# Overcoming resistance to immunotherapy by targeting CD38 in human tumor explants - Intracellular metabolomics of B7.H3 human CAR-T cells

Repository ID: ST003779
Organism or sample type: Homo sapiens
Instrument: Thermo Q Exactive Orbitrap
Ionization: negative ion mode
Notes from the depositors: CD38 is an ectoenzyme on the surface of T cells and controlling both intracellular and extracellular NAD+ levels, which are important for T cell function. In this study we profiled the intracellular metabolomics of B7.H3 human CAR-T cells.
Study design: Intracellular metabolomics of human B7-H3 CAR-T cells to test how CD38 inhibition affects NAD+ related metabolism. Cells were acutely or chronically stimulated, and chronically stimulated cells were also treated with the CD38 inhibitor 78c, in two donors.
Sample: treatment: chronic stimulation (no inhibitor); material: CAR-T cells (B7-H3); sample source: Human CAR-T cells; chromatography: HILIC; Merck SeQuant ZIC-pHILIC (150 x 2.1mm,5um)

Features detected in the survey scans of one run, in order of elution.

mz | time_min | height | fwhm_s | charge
149.001 | 3.00 | 1.9e5 | 14 | -
172.025 | 3.04 | 3.3e5 | 14 | -
154.947 | 3.06 | 1.2e6 | 5 | -
194.940 | 3.06 | 4.1e5 | 5 | -
173.957 | 3.06 | 3.6e5 | 5 | -
178.051 | 3.06 | 3.1e5 | 17 | -
223.072 | 3.06 | 3.0e5 | 19 | -
211.024 | 3.06 | 1.9e5 | 14 | -
195.041 | 3.08 | 1.3e6 | 16 | 1
186.040 | 3.08 | 2.8e5 | 15 | -
236.067 | 3.10 | 2.7e5 | 23 | -
145.052 | 3.12 | 1.5e6 | 5 | -
132.056 | 3.12 | 1.5e6 | 5 | -
131.036 | 3.12 | 1.1e6 | 6 | -
122.036 | 3.12 | 1.0e6 | 5 | -
163.062 | 3.12 | 9.8e5 | 5 | -
148.051 | 3.12 | 9.0e5 | 5 | -
118.041 | 3.12 | 8.6e5 | 5 | -
139.051 | 3.12 | 8.3e5 | 14 | -
133.052 | 3.12 | 7.8e5 | 5 | -
171.067 | 3.12 | 7.8e5 | 7 | -
175.062 | 3.12 | 6.4e5 | 7 | -
120.056 | 3.12 | 5.4e5 | 5 | -
130.041 | 3.12 | 5.0e5 | 5 | -
150.067 | 3.12 | 4.9e5 | 5 | -
205.035 | 3.12 | 4.8e5 | 26 | -
159.067 | 3.12 | 4.8e5 | 5 | -
147.067 | 3.12 | 4.8e5 | 8 | -
202.073 | 3.12 | 4.3e5 | 6 | -
108.020 | 3.12 | 3.9e5 | 5 | -
172.062 | 3.12 | 3.9e5 | 5 | -
187.062 | 3.12 | 3.8e5 | 6 | -
149.047 | 3.12 | 3.8e5 | 5 | -
166.062 | 3.12 | 3.6e5 | 7 | -
162.067 | 3.12 | 3.6e5 | 7 | -
189.078 | 3.12 | 3.6e5 | 9 | -
198.078 | 3.12 | 3.3e5 | 5 | -
186.078 | 3.12 | 3.3e5 | 9 | -
164.046 | 3.12 | 3.0e5 | 5 | -
214.073 | 3.12 | 2.9e5 | 6 | -
210.060 | 3.12 | 2.9e5 | 35 | -
146.036 | 3.12 | 2.8e5 | 6 | -
158.036 | 3.12 | 2.6e5 | 7 | -
173.083 | 3.12 | 2.5e5 | 8 | -
201.078 | 3.12 | 2.5e5 | 8 | -
255.099 | 3.12 | 2.5e5 | 5 | -
150.031 | 3.12 | 2.4e5 | 8 | -
191.057 | 3.12 | 2.3e5 | 5 | -
147.031 | 3.12 | 2.3e5 | 7 | -
200.094 | 3.12 | 2.3e5 | 7 | -
210.078 | 3.12 | 2.3e5 | 7 | -
146.072 | 3.12 | 2.2e5 | 7 | -
138.067 | 3.12 | 2.1e5 | 9 | -
226.073 | 3.12 | 2.0e5 | 7 | -
142.051 | 3.12 | 1.9e5 | 17 | -
338.099 | 3.12 | 1.8e5 | 51 | -
116.025 | 3.12 | 1.8e5 | 9 | -
279.062 | 3.16 | 3.4e5 | 17 | -
249.051 | 3.16 | 1.7e5 | 19 | -
181.025 | 3.17 | 3.5e5 | 13 | -
176.056 | 3.19 | 2.2e5 | 13 | -
251.067 | 3.19 | 1.7e5 | 16 | -
253.046 | 3.21 | 1.1e6 | 26 | 1
214.035 | 3.21 | 6.5e5 | 12 | 1
161.045 | 3.21 | 5.6e5 | 17 | -
256.046 | 3.21 | 3.9e5 | 40 | -
320.895 | 3.21 | 2.2e5 | 83 | -
186.113 | 3.21 | 2.1e5 | 22 | -
307.057 | 3.21 | 1.8e5 | 22 | -
165.030 | 3.23 | 6.0e5 | 34 | 1
285.025 | 3.25 | 2.2e5 | 15 | -
132.056 | 3.27 | 5.9e5 | 7 | -
148.051 | 3.27 | 5.5e5 | 5 | -
232.924 | 3.27 | 5.5e5 | 5 | -
163.062 | 3.27 | 4.9e5 | 6 | -
131.036 | 3.27 | 4.5e5 | 7 | -
171.067 | 3.27 | 3.6e5 | 6 | -
175.062 | 3.27 | 3.3e5 | 5 | -
189.078 | 3.27 | 2.6e5 | 6 | -
154.051 | 3.29 | 2.6e5 | 51 | -
199.024 | 3.31 | 4.9e5 | 25 | -
180.030 | 3.31 | 2.5e5 | 21 | -
182.046 | 3.33 | 9.1e5 | 18 | 1
168.066 | 3.33 | 8.8e5 | 15 | 1
150.056 | 3.33 | 2.6e5 | 14 | -
170.046 | 3.33 | 2.5e5 | 19 | -
152.035 | 3.33 | 2.5e5 | 22 | -
138.056 | 3.33 | 2.3e5 | 16 | -
223.024 | 3.35 | 7.6e5 | 18 | -
185.056 | 3.35 | 4.1e5 | 19 | -
197.056 | 3.35 | 3.0e5 | 46 | -
173.009 | 3.35 | 2.5e5 | 14 | -
170.009 | 3.35 | 1.9e5 | 15 | -
217.028 | 3.35 | 1.8e5 | 16 | -
166.998 | 3.37 | 1.0e6 | 14 | 1
257.030 | 3.37 | 8.6e5 | 15 | 1
226.035 | 3.37 | 8.3e5 | 18 | 1
260.041 | 3.37 | 2.1e5 | 16 | -
151.040 | 3.37 | 1.7e5 | 21 | -
207.041 | 3.41 | 4.6e5 | 28 | -
